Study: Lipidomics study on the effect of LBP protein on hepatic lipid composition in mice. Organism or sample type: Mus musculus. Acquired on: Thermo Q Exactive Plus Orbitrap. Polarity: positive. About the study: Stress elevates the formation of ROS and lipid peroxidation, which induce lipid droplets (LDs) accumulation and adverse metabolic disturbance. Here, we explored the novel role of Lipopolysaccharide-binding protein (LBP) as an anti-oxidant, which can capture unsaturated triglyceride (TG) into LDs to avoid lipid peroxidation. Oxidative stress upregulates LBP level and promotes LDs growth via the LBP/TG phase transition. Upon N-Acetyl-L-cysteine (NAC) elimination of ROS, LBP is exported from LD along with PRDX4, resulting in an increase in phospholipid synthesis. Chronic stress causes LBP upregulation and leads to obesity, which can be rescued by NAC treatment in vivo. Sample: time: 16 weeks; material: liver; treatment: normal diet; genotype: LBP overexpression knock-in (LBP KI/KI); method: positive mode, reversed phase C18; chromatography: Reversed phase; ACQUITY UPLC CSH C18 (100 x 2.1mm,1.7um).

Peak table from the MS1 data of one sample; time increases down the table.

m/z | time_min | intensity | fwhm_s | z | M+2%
261.1325 | 20.57 | 1.0e5 | 60 | - | -
553.8575 | 20.57 | 8.8e4 | 26 | - | -
556.8635 | 20.59 | 2.3e5 | 22 | - | -
624.8522 | 20.59 | 1.9e5 | 22 | - | -
680.8734 | 20.59 | 9.6e4 | 18 | - | -
362.9282 | 20.62 | 1.5e6 | 21 | - | -
702.8682 | 20.62 | 7.2e5 | 17 | 1 | -
770.8558 | 20.62 | 5.0e5 | 17 | 1 | -
838.8435 | 20.62 | 4.2e5 | 14 | 1 | -
232.1169 | 20.62 | 3.4e5 | 32 | - | -
514.8782 | 20.62 | 2.1e5 | 22 | - | -
974.8195 | 20.62 | 1.9e5 | 15 | - | -
608.8811 | 20.62 | 1.8e5 | 18 | - | -
692.8397 | 20.62 | 1.7e5 | 19 | - | -
760.8269 | 20.62 | 1.6e5 | 18 | - | -
617.8515 | 20.62 | 1.4e5 | 24 | - | -
1042.8075 | 20.62 | 1.3e5 | 12 | - | -
718.8422 | 20.62 | 1.2e5 | 18 | - | -
753.8274 | 20.62 | 1.0e5 | 18 | - | -
490.8727 | 20.62 | 1.0e5 | 21 | - | -
589.8567 | 20.62 | 9.4e4 | 21 | - | -
786.8296 | 20.62 | 8.8e4 | 17 | - | -
498.9041 | 20.64 | 1.5e6 | 20 | 1 | -
566.8919 | 20.64 | 1.2e6 | 18 | 1 | -
634.8803 | 20.64 | 8.0e5 | 17 | 1 | -
294.9405 | 20.64 | 3.9e5 | 24 | - | -
906.8315 | 20.64 | 2.6e5 | 12 | - | -
780.8113 | 20.64 | 1.4e5 | 17 | - | -
540.8933 | 20.64 | 1.3e5 | 18 | - | -
685.8391 | 20.64 | 1.3e5 | 22 | - | -
650.8546 | 20.64 | 1.2e5 | 21 | - | -
640.8374 | 20.64 | 1.1e5 | 15 | - | -
828.8159 | 20.64 | 1.0e5 | 18 | - | -
576.8476 | 20.66 | 2.8e5 | 22 | - | -
378.9024 | 20.66 | 2.0e5 | 22 | - | -
582.8658 | 20.66 | 1.6e5 | 20 | - | -
764.8388 | 20.66 | 1.6e5 | 18 | - | -
832.8270 | 20.66 | 1.1e5 | 17 | - | -
1110.7957 | 20.66 | 9.2e4 | 12 | - | -
876.8061 | 20.68 | 1.8e6 | 6 | 1 | -
874.7905 | 20.68 | 1.3e6 | 6 | 1 | -
902.8208 | 20.68 | 5.1e5 | 8 | - | -
492.8871 | 20.68 | 4.6e5 | 28 | - | -
900.8091 | 20.68 | 4.2e5 | 6 | - | -
879.7453 | 20.68 | 3.0e5 | 6 | - | -
560.8748 | 20.68 | 3.0e5 | 22 | - | -
446.8902 | 20.68 | 2.8e5 | 22 | - | -
879.8236 | 20.68 | 2.5e5 | 6 | - | -
628.8632 | 20.68 | 2.5e5 | 24 | - | -
436.8735 | 20.68 | 1.8e5 | 20 | - | -
544.8971 | 20.68 | 1.7e5 | 21 | - | -
572.8498 | 20.68 | 1.3e5 | 17 | - | -
612.8853 | 20.68 | 1.1e5 | 20 | - | -
916.7890 | 20.68 | 9.6e4 | 21 | - | -
363.9317 | 20.68 | 9.4e4 | 18 | - | -
550.8457 | 20.68 | 9.3e4 | 29 | - | -
776.8110 | 20.68 | 8.8e4 | 15 | - | -
440.8718 | 20.71 | 5.3e5 | 25 | 1 | -
300.8969 | 20.71 | 2.3e5 | 29 | - | -
644.8361 | 20.71 | 2.3e5 | 20 | - | -
696.8510 | 20.71 | 2.3e5 | 21 | - | -
368.8848 | 20.71 | 2.2e5 | 21 | - | -
340.9335 | 20.71 | 2.0e5 | 32 | - | -
476.9094 | 20.71 | 1.7e5 | 22 | - | -
232.9093 | 20.71 | 1.4e5 | 31 | - | -
848.8035 | 20.71 | 9.8e4 | 13 | - | -
508.8599 | 20.73 | 3.7e5 | 25 | - | -
242.9269 | 20.73 | 2.8e5 | 29 | - | -
408.9214 | 20.73 | 2.5e5 | 26 | 1 | -
712.8237 | 20.73 | 2.0e5 | 20 | - | -
504.8618 | 20.73 | 1.6e5 | 20 | - | -
602.8633 | 20.73 | 8.7e4 | 25 | - | -
482.8591 | 20.75 | 9.8e4 | 32 | - | -
686.8223 | 20.75 | 9.2e4 | 22 | - | -
304.8961 | 20.78 | 7.6e5 | 35 | - | -
424.8991 | 20.78 | 6.0e5 | 32 | - | -
372.8838 | 20.78 | 3.4e5 | 34 | - | -
272.9459 | 20.78 | 3.1e5 | 38 | - | -
364.1233 | 20.78 | 9.9e4 | 28 | - | -
356.9112 | 20.80 | 4.6e5 | 45 | - | -
570.8307 | 20.80 | 9.5e4 | 32 | - | -
873.7353 | 20.85 | 1.3e6 | 7 | 1 | -
786.6050 | 20.85 | 1.2e6 | 7 | 1 | 29
885.7923 | 20.85 | 1.2e6 | 6 | 1 | -
829.7299 | 20.85 | 1.1e6 | 6 | 1 | -
855.7456 | 20.85 | 8.3e5 | 6 | 1 | -
845.7047 | 20.85 | 7.7e5 | 6 | - | -
901.7657 | 20.85 | 6.6e5 | 7 | 1 | -
922.7383 | 20.85 | 2.0e5 | 6 | - | -
824.7747 | 20.87 | 2.1e6 | 4 | 1 | -
879.7462 | 20.87 | 1.9e6 | 4 | 1 | -
902.8200 | 20.87 | 1.7e6 | 4 | 1 | -
850.7900 | 20.87 | 1.7e6 | 4 | 1 | -
904.8355 | 20.87 | 1.5e6 | 4 | - | -
897.7343 | 20.87 | 1.4e6 | 7 | 1 | -
895.7191 | 20.87 | 1.2e6 | 6 | 1 | -
784.5881 | 20.87 | 1.2e6 | 7 | 1 | -
848.7741 | 20.87 | 1.2e6 | 4 | 1 | -
872.7748 | 20.87 | 1.1e6 | 4 | - | -
900.8055 | 20.87 | 1.1e6 | 4 | 1 | -
